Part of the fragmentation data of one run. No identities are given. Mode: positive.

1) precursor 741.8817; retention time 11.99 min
m/z: 117.0962 380.2498 389.2535 409.2703 438.2911 438.7939 447.2948 467.3122 467.8138 496.3337 505.3356 525.3545 525.8567 554.3752 563.3780 621.4200 679.4637 737.5048
relative abundance: 45 54 53 73 95 42 63 100 47 86 48 73 40 53 49 51 62 66

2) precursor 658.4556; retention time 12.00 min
m/z: 117.0955 226.9560 381.2420 402.2641 453.2957 475.3132 482.3119 525.3511 526.3460 533.3505 563.3707 583.3978 620.4093 655.9440 656.1920 656.4453 656.6962 656.9522
relative abundance: 22 16 15 15 17 14 15 15 19 17 16 15 19 85 76 100 41 23

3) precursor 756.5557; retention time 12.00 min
m/z: 117.0958 373.2415 402.2639 409.2739 431.2834 438.2917 447.2951 460.3059 467.3131 489.3266 496.3322 505.3370 518.3450 525.3561 547.3695 554.3763 679.4654 737.5029
relative abundance: 89 67 91 81 84 85 74 69 100 89 60 62 73 77 65 56 54 58

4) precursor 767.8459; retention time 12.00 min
m/z: 117.0969 175.1369 226.9556 453.2973 511.3342 744.8494 745.1827 745.5191 745.8537 746.1877 746.5178 763.8480 764.1877 764.5269 764.8510 765.1865 765.2677 765.5164
relative abundance: 3 3 7 3 2 86 100 69 42 17 6 2 7 9 6 6 4 6

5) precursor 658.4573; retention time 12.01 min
m/z: 226.9554 395.2540 417.2702 424.2767 438.2878 439.2863 446.2821 447.2908 453.2963 482.3193 490.3149 504.3330 511.8405 525.3509 655.9385 656.1903 656.4418 656.6945
relative abundance: 21 18 19 22 18 20 23 21 20 22 18 18 22 18 76 100 79 36

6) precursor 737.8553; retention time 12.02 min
m/z: 117.0956 175.1366 186.1291 233.1799 380.2496 389.2542 409.2710 438.2911 447.2961 467.3131 467.8146 496.3311 505.3363 525.3545 554.3747 563.3774 621.4212 679.4630
relative abundance: 96 67 47 45 66 60 76 96 100 91 37 67 77 72 41 62 64 67

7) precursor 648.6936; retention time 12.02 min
m/z: 375.2396 388.2506 409.2731 431.2793 438.2876 460.3068 525.3553 547.3687 634.1788 634.4203 645.1866 645.4355 645.6827 645.9392 646.1849 646.4314 646.9341 648.6922
relative abundance: 4 5 4 5 7 4 5 4 8 8 26 38 30 17 5 13 8 100

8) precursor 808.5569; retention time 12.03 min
m/z: 99.0855 117.0956 157.1283 175.1370 389.2527 417.2694 446.2884 447.2938 475.3090 475.8074 504.3294 533.3498 562.3729 737.5011 744.8529 759.5268 759.8587 808.5552
relative abundance: 5 5 6 5 4 5 4 4 5 4 4 6 5 4 4 5 6 100

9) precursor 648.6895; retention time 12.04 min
m/z: 175.1365 388.2430 389.2517 438.3011 453.2979 496.8317 504.3254 511.3297 525.3477 540.3464 634.4320 645.1837 645.4340 645.6882 645.9339 646.4327 646.9299 648.6880
relative abundance: 5 5 7 5 6 7 6 6 6 5 7 20 28 27 10 10 6 100

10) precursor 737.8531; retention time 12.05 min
m/z: 117.0960 175.1367 233.1771 380.2498 389.2533 409.2693 438.2899 447.2945 467.3103 467.8123 496.3320 505.3362 525.3527 554.3748 563.3792 583.3928 621.4196 679.4595
relative abundance: 100 61 40 47 75 74 85 87 95 40 76 80 70 45 71 37 77 79

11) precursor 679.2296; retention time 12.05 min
m/z: 117.0947 409.2661 438.2901 447.2939 467.3081 489.3245 496.3289 525.3517 554.3741 563.3746 583.3914 621.4166 659.4417 659.6929 659.9477 660.1983 660.4437 677.4089
relative abundance: 39 39 40 31 45 42 52 33 26 31 35 27 63 79 67 36 27 100

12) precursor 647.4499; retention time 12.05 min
m/z: 117.0974 395.2540 409.2701 424.2735 460.3042 467.3115 467.8070 475.3052 496.3329 533.3419 554.3735 563.3613 598.4032 644.9322 645.1816 645.4368 645.6799 645.9394
relative abundance: 11 10 12 10 11 13 12 11 23 10 15 15 12 62 100 92 45 15

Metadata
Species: Mus musculus
Acquired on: impact
Preparation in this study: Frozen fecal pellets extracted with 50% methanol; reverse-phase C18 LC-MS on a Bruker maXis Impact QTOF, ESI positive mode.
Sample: method: LC-MS C18 positive ESI, maXis Impact; infection phase: post; material: feces; time: day 49 post-infection; health: healthy; treatment: uninfected control; extract: 50% methanol; latitude and longitude as deposited: 32.84 N, 117.26 W
MassIVE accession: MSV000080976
